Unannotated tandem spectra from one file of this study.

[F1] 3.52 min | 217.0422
strong (>30%): 217.0423

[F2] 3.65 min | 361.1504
strong (>30%): 83.0501 361.1506
medium (5-30%): 127.0401 145.0508 233.1031

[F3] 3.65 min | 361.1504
strong (>30%): 83.0501 361.1506
medium (5-30%): 81.0344 127.0402 145.0508 233.1032

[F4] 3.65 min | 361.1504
strong (>30%): 83.0500 361.1505

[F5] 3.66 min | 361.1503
strong (>30%): 361.1503

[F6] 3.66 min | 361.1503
strong (>30%): 83.0500 361.1504
medium (5-30%): 81.0343 145.0502 233.1027
weak (<5%): 101.0607 127.0398

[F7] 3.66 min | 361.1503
strong (>30%): 83.0502 361.1504

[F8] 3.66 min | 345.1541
strong (>30%): 102.0339 110.0201 167.0129
medium (5-30%): 111.0202 111.0391 113.9637 125.9863 145.0353 154.9902 201.0596

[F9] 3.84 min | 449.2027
strong (>30%): 83.0500 233.1031 449.2028
medium (5-30%): 81.0343 127.0400

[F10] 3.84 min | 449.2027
strong (>30%): 83.0500 233.1030 449.2028

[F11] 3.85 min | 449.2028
strong (>30%): 83.0499 233.1028 449.2027
medium (5-30%): 81.0342 127.0397
weak (<5%): 145.0503

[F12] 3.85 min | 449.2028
strong (>30%): 83.0501 233.1032 449.2030

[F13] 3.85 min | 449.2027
strong (>30%): 449.2027

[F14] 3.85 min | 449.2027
strong (>30%): 83.0501 233.1032 449.2029
medium (5-30%): 81.0344 127.0401
weak (<5%): 145.0507

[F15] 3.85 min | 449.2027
strong (>30%): 83.0502 233.1030 449.2026

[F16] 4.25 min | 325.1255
strong (>30%): 325.1254

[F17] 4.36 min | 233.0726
strong (>30%): 233.0726

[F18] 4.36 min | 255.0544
strong (>30%): 255.0545

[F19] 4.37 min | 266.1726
strong (>30%): 226.1802 266.1726

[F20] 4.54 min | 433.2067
strong (>30%): 236.0805 433.2067
weak (<5%): 237.0834 238.0768 239.0891

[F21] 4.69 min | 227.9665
strong (>30%): 78.9187 227.9667
medium (5-30%): 183.9768

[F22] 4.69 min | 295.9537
strong (>30%): 78.9186 227.9665

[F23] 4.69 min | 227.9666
strong (>30%): 78.9188 227.9668
medium (5-30%): 183.9768

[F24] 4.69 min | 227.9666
strong (>30%): 78.9187 227.9668

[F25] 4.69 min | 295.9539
strong (>30%): 227.9666 229.9644
medium (5-30%): 228.9696 230.9675 295.9539

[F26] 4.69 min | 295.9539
strong (>30%): 78.9188 227.9668

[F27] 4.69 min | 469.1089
strong (>30%): 469.1088

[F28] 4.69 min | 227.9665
strong (>30%): 227.9666

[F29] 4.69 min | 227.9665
strong (>30%): 78.9186 227.9667
medium (5-30%): 183.9767

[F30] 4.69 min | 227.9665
strong (>30%): 78.9187 227.9665
medium (5-30%): 183.9766

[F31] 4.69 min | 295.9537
strong (>30%): 78.9187 227.9667
medium (5-30%): 295.9539

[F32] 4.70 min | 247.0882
strong (>30%): 247.0882

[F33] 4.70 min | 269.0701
strong (>30%): 269.0700

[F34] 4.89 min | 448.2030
strong (>30%): 448.2031

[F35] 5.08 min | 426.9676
strong (>30%): 426.9677
medium (5-30%): 79.9571 80.9649 406.9615
weak (<5%): 386.9554

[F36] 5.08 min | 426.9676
strong (>30%): 426.9678
medium (5-30%): 79.9571 80.9650 406.9616

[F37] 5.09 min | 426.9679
strong (>30%): 426.9682
medium (5-30%): 79.9573 80.9651 406.9619
weak (<5%): 386.9554

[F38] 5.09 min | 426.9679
strong (>30%): 426.9679
medium (5-30%): 79.9573 80.9651 406.9615
weak (<5%): 386.9556

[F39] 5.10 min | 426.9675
strong (>30%): 426.9676

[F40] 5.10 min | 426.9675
strong (>30%): 426.9680
medium (5-30%): 79.9571 80.9650 406.9618
weak (<5%): 386.9555

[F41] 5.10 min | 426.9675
strong (>30%): 426.9677
medium (5-30%): 79.9572 80.9651 406.9615
weak (<5%): 386.9555

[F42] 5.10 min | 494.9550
strong (>30%): 494.9551

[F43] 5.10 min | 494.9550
strong (>30%): 426.9678
medium (5-30%): 80.9650 406.9616 494.9553

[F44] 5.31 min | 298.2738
strong (>30%): 298.2738

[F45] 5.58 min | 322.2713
strong (>30%): 322.2713

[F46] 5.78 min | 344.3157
strong (>30%): 344.3157

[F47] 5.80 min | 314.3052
strong (>30%): 314.3053

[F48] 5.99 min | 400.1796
strong (>30%): 400.1796

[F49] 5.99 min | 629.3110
strong (>30%): 629.3108

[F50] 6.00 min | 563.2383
strong (>30%): 563.2379

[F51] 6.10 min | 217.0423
strong (>30%): 217.0424

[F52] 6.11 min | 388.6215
strong (>30%): 388.6215

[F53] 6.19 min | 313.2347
strong (>30%): 313.2347

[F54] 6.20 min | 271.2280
strong (>30%): 271.2279

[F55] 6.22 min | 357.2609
strong (>30%): 357.2609

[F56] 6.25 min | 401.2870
strong (>30%): 401.2871

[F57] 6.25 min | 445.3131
strong (>30%): 445.3131

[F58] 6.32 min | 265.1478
strong (>30%): 265.1479
medium (5-30%): 96.9601

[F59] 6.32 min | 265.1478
strong (>30%): 265.1479
medium (5-30%): 96.9601

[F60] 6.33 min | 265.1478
strong (>30%): 265.1480
medium (5-30%): 96.9601

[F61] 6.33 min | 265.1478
strong (>30%): 265.1481
medium (5-30%): 96.9600

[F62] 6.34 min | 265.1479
strong (>30%): 265.1479

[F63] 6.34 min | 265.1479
strong (>30%): 265.1479
medium (5-30%): 96.9601

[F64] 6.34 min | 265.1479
strong (>30%): 265.1478
medium (5-30%): 96.9600

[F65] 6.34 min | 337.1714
strong (>30%): 337.1715

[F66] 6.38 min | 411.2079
strong (>30%): 411.2079

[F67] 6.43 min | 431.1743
strong (>30%): 431.1743

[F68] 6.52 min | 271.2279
strong (>30%): 112.9856 115.9207 116.9285 146.9659 174.9561
medium (5-30%): 129.9757 191.9463 242.9435 248.9604 271.2279

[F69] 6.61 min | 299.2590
strong (>30%): 112.9857 115.9208 116.9286 146.9660 174.9561
medium (5-30%): 129.9758 144.9235 180.9731 242.9434 248.9604

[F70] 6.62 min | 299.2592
strong (>30%): 299.2592
medium (5-30%): 299.0958

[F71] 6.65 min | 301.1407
strong (>30%): 301.1407

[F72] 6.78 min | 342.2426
strong (>30%): 342.2426

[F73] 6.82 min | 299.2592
strong (>30%): 112.9856 115.9206 116.9284 146.9657 174.9558
medium (5-30%): 99.9257 129.9756 144.9232 248.9603 299.2590

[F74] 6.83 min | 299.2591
strong (>30%): 299.2592

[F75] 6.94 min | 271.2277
strong (>30%): 59.0134 271.2279

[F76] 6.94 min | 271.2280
strong (>30%): 112.9857 115.9207 116.9285 146.9659
medium (5-30%): 99.9258 117.9286 129.9757 144.9235 174.9561 248.9605

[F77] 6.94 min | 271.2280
strong (>30%): 59.0134 271.2281

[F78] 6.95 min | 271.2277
strong (>30%): 59.0134 271.2280

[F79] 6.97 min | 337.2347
strong (>30%): 337.2348

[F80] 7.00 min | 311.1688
strong (>30%): 311.1686

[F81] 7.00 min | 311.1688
strong (>30%): 311.1690
medium (5-30%): 174.9562
weak (<5%): 183.0121

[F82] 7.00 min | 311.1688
strong (>30%): 174.9563 311.1689

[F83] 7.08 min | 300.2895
strong (>30%): 300.2895

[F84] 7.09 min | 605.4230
strong (>30%): 605.4230

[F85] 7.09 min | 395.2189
strong (>30%): 395.2190

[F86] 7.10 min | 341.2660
strong (>30%): 341.2660

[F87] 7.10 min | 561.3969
strong (>30%): 561.3969

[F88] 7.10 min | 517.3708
strong (>30%): 517.3707

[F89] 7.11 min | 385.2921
strong (>30%): 385.2921

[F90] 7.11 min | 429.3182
strong (>30%): 429.3183

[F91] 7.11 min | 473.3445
strong (>30%): 473.3445

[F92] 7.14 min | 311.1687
strong (>30%): 311.1688

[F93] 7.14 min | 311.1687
strong (>30%): 311.1691
medium (5-30%): 174.9563

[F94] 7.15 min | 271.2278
strong (>30%): 271.2279

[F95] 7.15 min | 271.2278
strong (>30%): 271.2281
medium (5-30%): 225.2225

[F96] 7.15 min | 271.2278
strong (>30%): 271.2280
medium (5-30%): 225.2226

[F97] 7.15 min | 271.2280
strong (>30%): 271.2283
medium (5-30%): 225.2227

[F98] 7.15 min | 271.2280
strong (>30%): 271.2282
medium (5-30%): 225.2227

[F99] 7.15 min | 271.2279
strong (>30%): 271.2280
medium (5-30%): 225.2224

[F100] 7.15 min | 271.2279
strong (>30%): 271.2282
medium (5-30%): 225.2226
